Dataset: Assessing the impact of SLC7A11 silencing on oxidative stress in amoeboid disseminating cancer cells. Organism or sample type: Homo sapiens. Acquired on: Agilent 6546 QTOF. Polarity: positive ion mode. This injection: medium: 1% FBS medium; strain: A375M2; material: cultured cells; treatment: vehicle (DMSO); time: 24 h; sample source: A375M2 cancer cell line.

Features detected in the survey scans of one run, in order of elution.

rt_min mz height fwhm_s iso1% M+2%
0.45 112.111 9.7e3 15 - -
0.47 143.153 1.2e4 20 18 -
0.47 554.368 6.5e3 6 - -
0.54 120.935 2.4e4 9 - -
0.54 129.138 1.1e4 13 - -
0.55 204.887 9.2e3 13 - -
0.62 288.840 5.7e3 9 - -
0.65 298.868 2.3e4 18 - -
0.65 101.949 2.0e4 14 - -
0.65 252.863 7.9e3 15 - -
0.65 258.880 5.7e3 32 - -
0.65 320.851 5.1e3 18 - -
0.67 243.897 6.6e3 32 - -
0.69 126.936 1.3e4 21 - -
0.69 218.888 7.8e3 46 - -
0.70 282.891 7.9e3 21 - -
0.72 236.898 3.4e4 45 - -
0.72 117.930 2.0e4 22 - -
0.72 218.909 8.5e3 47 - -
0.74 118.946 8.3e3 47 - -
0.77 450.808 7.0e3 44 - -
0.79 109.942 7.7e3 50 - -
0.80 314.877 1.1e4 29 - -
0.80 286.913 6.4e3 28 - -
0.82 226.896 1.3e4 22 - -
0.84 118.927 8.1e3 55 - -
0.85 302.890 3.1e4 30 - -
0.85 218.948 6.9e3 10 - -
0.85 200.937 6.6e3 44 - -
0.87 510.824 8.2e3 30 - -
0.87 306.891 5.2e3 11 - -
0.89 398.872 3.2e4 27 - -
0.89 198.917 1.6e4 29 - -
0.89 396.827 1.0e4 27 - -
0.89 152.907 7.9e3 27 - -
0.89 295.903 5.7e3 23 - -
0.90 436.820 7.3e3 27 - -
0.90 296.915 7.2e3 32 - -
0.92 207.922 1.7e4 27 - -
0.92 612.781 8.6e3 29 - -
0.92 278.915 5.7e3 26 - -
0.92 274.895 5.1e3 40 - -
0.94 414.838 3.4e4 26 - -
0.94 214.926 1.7e4 6 - -
0.94 228.922 1.5e4 26 - -
0.94 420.854 1.2e4 28 - -
0.94 306.888 5.6e3 34 - -
0.95 200.928 3.4e4 26 - -
0.95 590.800 1.9e4 32 - -
0.95 574.833 1.1e4 41 - -
0.95 182.918 7.0e3 19 - -
0.97 278.905 1.8e4 28 - -
0.97 380.865 6.8e3 34 - -
0.97 307.884 5.6e3 19 - -
0.99 218.948 6.6e3 8 - -
0.99 788.741 6.5e3 35 - -
0.99 288.910 5.6e3 28 - -
1.00 766.763 6.5e3 46 - -
1.00 581.805 5.8e3 11 - -
1.00 396.897 5.8e3 14 - -
1.00 750.791 5.2e3 29 - -
1.02 358.880 9.7e3 34 - -
1.02 402.858 5.4e3 27 - -
1.04 199.934 5.5e3 24 - -
1.05 176.979 9.7e3 19 - -
1.10 596.816 5.4e3 32 - -
1.10 201.101 5.3e3 40 - -
1.12 394.850 6.7e3 30 - -
1.12 456.824 5.7e3 39 - -
1.14 443.791 8.1e3 36 - -
1.14 242.915 6.1e3 46 - -
1.17 196.915 1.4e4 62 - -
1.19 427.825 1.1e4 35 - -
1.19 626.769 7.1e3 42 - -
1.19 786.774 5.2e3 15 - -
1.22 619.753 8.3e3 40 - -
1.24 434.842 1.4e4 42 - -
1.25 118.085 5.5e3 62 - -
1.27 116.940 3.2e4 54 - -
1.27 428.826 2.6e4 48 - -
1.27 410.816 7.7e3 26 - -
1.27 418.869 5.1e3 35 - -
1.30 214.926 2.0e4 22 - -
1.30 802.730 6.6e3 26 - -
1.30 632.786 5.6e3 40 - -
1.30 728.815 5.1e3 31 - -
1.30 197.923 5.0e3 18 - -
1.32 978.694 5.8e3 25 - -
1.34 610.804 1.2e4 25 - -
1.34 418.877 8.4e3 31 - -
1.34 808.747 5.1e3 20 - -
1.35 594.838 6.4e3 30 - -
1.35 182.926 5.5e3 37 - -
1.37 604.789 1.3e4 35 - -
1.37 202.923 1.2e4 36 - -
1.37 239.965 1.1e4 50 26 -
1.37 786.765 8.2e3 23 - -
1.39 121.050 3.1e4 105 - -
1.39 770.800 6.1e3 21 - -
1.39 1154.655 5.8e3 18 - -
1.39 181.930 5.5e3 41 - -
1.40 962.729 7.8e3 22 - -
1.42 922.004 1.6e4 106 23 -
1.42 603.787 7.2e3 34 - -
1.42 795.714 5.2e3 31 - -
1.45 770.807 6.7e3 9 - -
1.45 904.775 5.3e3 11 - -
1.47 779.748 5.6e3 28 - -
1.50 252.143 1.3e4 112 19 -
1.52 405.844 1.7e4 58 - -
1.52 757.769 7.1e3 30 - -
1.52 103.955 6.9e3 32 - -
1.54 1138.697 6.4e3 14 - -
1.54 926.758 5.1e3 19 - -
1.55 551.867 6.2e3 20 - -
1.57 551.880 5.5e3 13 - -
1.60 581.807 2.1e4 38 - -
1.62 126.054 1.3e4 99 - -
1.62 177.974 1.3e4 41 - -
1.62 880.821 9.1e3 30 - -
1.62 1109.694 6.8e3 26 - -
1.64 528.896 2.5e4 35 - -
1.64 1430.690 9.0e3 31 18 -
1.64 1080.742 7.8e3 41 - -
1.65 904.780 8.7e3 49 - -
1.65 933.731 6.8e3 28 - -
1.65 1056.783 5.8e3 33 - -
1.67 552.855 2.1e4 115 - -
1.69 1254.726 1.3e4 34 - -
1.69 1270.693 9.5e3 42 17 -
1.70 110.939 9.7e3 53 - -
1.70 1628.633 5.8e3 34 - -
1.70 1644.597 5.5e3 32 - -
1.70 1446.654 5.2e3 18 - -
1.72 902.800 2.7e4 42 - -
1.72 728.818 9.5e3 54 - -
1.74 1468.635 1.0e4 45 - -
1.74 728.837 5.8e3 32 - -
1.75 1094.731 2.3e4 44 - -
1.75 376.913 5.5e3 16 - -
1.75 1484.593 5.2e3 7 - -
1.77 918.768 2.9e4 53 - -
1.77 1078.764 2.4e4 40 12 -
1.77 704.858 1.2e4 33 - -
1.79 159.963 1.3e4 46 - -
1.79 1452.668 1.0e4 39 - -
1.79 1102.722 5.9e3 17 - -
1.80 199.955 6.3e3 38 - -
1.84 160.964 1.1e4 50 - -
1.84 200.956 5.6e3 66 - -
1.85 1276.706 1.6e4 47 - -
1.85 1308.640 8.3e3 64 - -
1.85 1452.692 5.7e3 6 - -
1.87 178.974 1.2e4 41 - -
1.90 1292.673 2.0e4 55 15 -
1.90 1484.605 5.2e3 55 - -
1.94 112.954 7.5e3 41 - -
1.95 1102.723 5.7e3 40 - -
1.97 1116.710 2.4e4 63 - -
1.97 1100.743 2.0e4 54 18 25
2.00 728.828 6.0e3 14 - -
2.00 926.763 5.2e3 51 - -
2.02 1298.687 7.6e3 61 19 -
2.04 748.820 2.1e4 76 - -
2.04 1474.650 5.5e3 55 - -
2.05 924.782 2.0e4 67 - -
2.05 104.106 5.3e3 74 - -
2.09 1490.614 7.3e3 66 - -
2.09 770.802 6.5e3 22 - -
2.10 940.747 2.4e4 78 13 -
2.10 1132.678 1.2e4 75 16 19
2.10 551.868 6.3e3 70 - -
2.12 1314.653 1.1e4 56 20 -
2.17 391.883 9.2e3 80 - -
2.19 567.846 8.2e3 73 - -
2.19 582.814 7.7e3 59 - -
2.22 570.835 5.5e3 72 - -
2.24 552.871 7.9e3 5 - -
2.24 1506.581 5.3e3 52 - -
2.26 406.852 2.5e4 59 - -
2.26 1122.725 9.6e3 72 - -
2.26 1118.697 5.7e3 62 - -
2.27 396.896 2.9e4 81 - -
2.27 572.858 2.8e4 77 - -
2.29 568.846 8.9e3 70 - -
2.31 392.883 8.6e3 83 - -
2.34 946.764 1.0e4 57 - -
2.34 1336.634 6.2e3 43 - -
2.36 1138.691 1.2e4 55 19 -
2.36 1154.657 7.4e3 43 - -
2.37 956.715 1.5e4 79 14 18
2.37 770.801 9.6e3 37 - -
2.39 764.785 2.9e4 61 10 -
2.39 962.729 1.2e4 44 16 17
2.39 1330.618 7.6e3 49 - -
2.39 766.766 5.6e3 48 - -
2.39 1314.670 5.4e3 8 33 -
2.42 1330.637 5.3e3 22 - -
2.44 978.694 7.7e3 38 - -
2.44 394.849 6.9e3 40 - -
2.46 942.731 5.1e3 36 - -
2.47 418.878 9.1e3 39 - -
2.51 984.709 6.2e3 23 - -
2.51 444.799 6.2e3 32 - -
2.51 354.859 5.9e3 91 - -
2.52 594.839 1.1e4 41 - -
2.54 786.767 1.3e4 31 12 -
2.54 792.783 5.6e3 23 - -
2.56 780.752 1.6e4 45 14 -
2.56 230.889 1.2e4 40 - -
2.56 434.843 8.8e3 21 - -
2.56 808.748 6.3e3 25 - -
2.56 200.899 5.0e3 46 - -
2.57 212.879 8.2e3 46 - -
2.57 1160.671 6.2e3 35 - -
2.57 110.059 5.5e3 57 - -
2.59 117.930 5.8e3 9 - -
2.61 610.805 1.4e4 29 - -
2.61 218.938 1.0e4 45 - -
2.61 246.933 7.1e3 33 - -
2.62 978.705 5.7e3 15 - -
2.64 604.790 1.8e4 37 - -
2.64 214.926 1.7e4 12 - -
2.64 202.923 1.7e4 35 - -
2.64 236.899 1.3e4 23 - -
2.64 802.732 9.2e3 24 - -
2.64 626.770 5.4e3 22 - -
2.66 428.827 2.8e4 32 6 8
2.66 410.816 8.6e3 38 - -
2.66 394.872 7.9e3 85 - -
2.67 200.928 5.8e3 43 - -
2.67 590.805 5.3e3 10 - -
2.69 413.851 6.2e3 6 - -
2.71 197.923 1.0e4 6 - -
2.71 418.867 9.0e3 8 - -
2.71 394.839 8.0e3 6 - -
2.71 414.847 7.3e3 7 - -
2.71 404.860 7.2e3 10 - -
2.71 109.942 6.8e3 15 - -
2.71 206.928 6.2e3 5 - -
2.71 492.842 6.0e3 4 - -
2.71 118.946 5.9e3 6 - -
2.72 356.892 2.7e4 9 17 22
2.72 748.799 1.2e4 5 - -
2.72 338.881 1.1e4 9 - -
2.72 258.916 7.7e3 10 - -
2.72 772.766 6.7e3 8 - -
2.72 305.895 5.2e3 11 - -
2.74 162.918 1.2e4 13 - -
2.74 574.832 1.1e4 11 - -
2.74 300.875 1.0e4 12 - -
2.74 573.835 1.0e4 7 - -
2.74 484.853 9.6e3 8 71 -
2.74 596.802 9.4e3 10 21 -
2.74 485.851 8.5e3 6 48 -
2.74 772.756 6.2e3 7 - -
2.74 792.738 6.0e3 8 - -
2.74 386.885 5.8e3 8 - -
2.74 583.818 5.3e3 8 70 -
2.74 596.819 5.1e3 7 - -
2.76 189.934 3.0e4 10 39 -
2.76 297.906 2.6e4 10 - -
2.76 120.953 2.2e4 12 - -
2.76 594.805 1.9e4 9 - -
2.76 378.861 1.5e4 10 - -
2.76 595.803 1.2e4 7 38 -
2.76 190.933 1.2e4 10 - -
2.76 495.837 1.0e4 7 72 -
2.76 418.853 1.0e4 13 - -
2.76 397.372 9.4e3 9 - -
2.76 385.887 8.8e3 7 38 -
2.76 149.951 8.4e3 10 - -
2.76 289.898 7.9e3 12 - -
2.76 279.896 7.2e3 11 - -
2.76 316.879 6.6e3 13 - -
2.76 794.733 6.1e3 10 34 -
2.76 497.834 6.1e3 8 - -
2.76 286.921 5.9e3 11 - -
2.76 150.919 5.9e3 13 - -
2.76 771.768 5.0e3 6 - -
2.77 216.950 1.3e4 12 - -
2.77 496.837 1.0e4 8 46 -
2.77 594.819 9.0e3 12 - -
2.77 150.941 8.6e3 11 - -
2.77 118.973 8.0e3 12 - -
2.77 131.471 6.8e3 9 - -
2.77 199.440 6.4e3 9 - -
2.77 380.859 6.3e3 12 - -
2.77 507.321 6.1e3 7 - -
2.77 398.371 6.0e3 9 - -
2.77 616.778 5.5e3 10 - -
2.79 210.923 2.1e4 10 37 -
2.79 408.855 1.4e4 10 49 -
2.79 407.856 1.3e4 10 83 -
2.79 244.945 1.1e4 12 - -
2.79 379.862 7.2e3 10 - -
2.79 300.385 6.9e3 10 - -
2.79 114.953 6.4e3 12 - -
2.79 419.339 6.3e3 8 - -
2.79 208.935 6.1e3 12 - -
2.79 618.771 5.5e3 10 - -
2.79 508.819 5.3e3 11 - -
2.81 309.889 2.3e4 10 40 -
2.81 288.899 1.5e4 13 43 -
2.81 418.844 1.5e4 6 50 -
2.81 298.904 1.3e4 11 39 -
2.81 241.963 1.3e4 12 - -
2.81 220.921 1.2e4 15 - -
2.81 298.406 1.2e4 9 - -
2.81 161.926 9.6e3 9 - -
2.81 124.961 9.4e3 9 - -
2.81 507.819 8.6e3 8 52 -
2.81 466.844 6.7e3 10 39 -
2.81 162.925 6.3e3 10 - -
2.81 506.822 5.8e3 9 - -
2.82 200.919 3.4e4 9 37 -
2.82 308.890 3.0e4 9 65 -
2.82 111.957 1.8e4 10 - -
2.82 201.918 1.8e4 10 20 -
2.82 221.955 1.3e4 12 21 -
2.82 115.956 1.3e4 9 - -
2.82 299.884 9.5e3 10 - -
2.82 286.914 8.0e3 8 - -
2.82 260.895 7.2e3 11 - -
2.82 160.931 6.2e3 7 - -
2.82 518.805 5.9e3 8 50 -
2.84 101.953 2.4e4 9 - -
2.84 130.948 2.1e4 12 - -
2.84 419.841 1.2e4 9 43 -
2.84 300.884 1.0e4 9 - -
2.84 143.968 9.9e3 9 - -
2.84 342.878 8.2e3 6 65 -
2.84 420.840 7.6e3 10 - -
2.84 102.961 7.3e3 11 - -
2.84 190.898 6.9e3 6 - -
2.84 319.875 6.7e3 8 66 -
2.84 465.847 5.9e3 11 - -
2.84 309.937 5.8e3 8 - -
2.84 345.874 5.3e3 7 64 -
2.84 102.453 5.3e3 9 - -
2.86 220.909 2.9e4 8 17 -
2.86 144.945 2.1e4 8 - -
2.86 266.925 2.0e4 12 - -
2.86 111.458 1.9e4 10 - -
2.86 243.911 1.7e4 8 - -
2.86 464.845 1.1e4 11 - -
2.86 119.963 1.0e4 10 - -
2.86 102.950 9.7e3 11 - -
2.86 145.944 9.1e3 9 - -
2.86 221.909 8.6e3 9 - -
2.86 122.950 8.1e3 10 - -
2.86 343.875 7.9e3 6 48 -
2.86 142.922 7.4e3 9 - -
2.86 277.898 7.2e3 6 - -
2.86 206.893 6.7e3 9 - -
2.86 101.964 6.3e3 12 - -
2.86 320.874 6.3e3 9 47 -
2.86 208.908 5.8e3 5 - -
2.86 377.364 5.6e3 5 - -
2.86 259.897 5.3e3 8 - -
2.86 353.863 5.1e3 8 - -
2.87 184.959 2.6e4 6 13 -
2.87 183.962 2.5e4 6 - -
2.87 138.972 1.8e4 6 - -
2.87 334.889 1.6e4 6 - -
2.87 307.940 1.3e4 10 - -
2.87 244.910 1.2e4 7 34 -
2.87 244.411 1.0e4 7 - -
2.87 109.962 9.7e3 6 - -
2.87 282.891 9.7e3 7 - -
2.87 222.906 9.5e3 8 - -
2.87 335.889 8.6e3 6 - -
2.87 238.919 8.3e3 9 - -
2.87 145.446 7.8e3 8 - -
2.87 336.887 7.8e3 7 - -
2.87 278.899 6.6e3 6 - -
2.87 532.819 6.0e3 7 - -
2.87 140.969 5.2e3 6 - -
2.87 308.940 5.0e3 8 - -
2.89 334.899 8.2e3 7 - -
2.89 448.868 7.7e3 6 - -
2.89 450.865 5.6e3 5 - -
2.89 486.831 5.2e3 10 - -
2.89 202.911 5.1e3 15 - -
2.91 310.889 1.9e4 6 - -
2.91 288.909 1.2e4 5 - -
2.91 440.836 5.8e3 6 - -
2.91 202.923 5.4e3 6 - -
2.92 272.943 1.4e4 3 - -
2.92 446.852 9.5e3 4 - -
2.92 126.127 5.3e3 9 - -
2.94 164.919 2.3e4 4 - -
2.94 332.872 2.0e4 7 16 -
2.94 468.846 1.4e4 4 - -
2.94 400.859 1.4e4 4 - -
2.94 600.281 9.8e3 5 - -
2.94 536.832 8.0e3 4 - -
2.94 604.821 7.8e3 5 - -
2.94 158.963 7.5e3 3 - -
2.94 263.145 7.5e3 6 - -
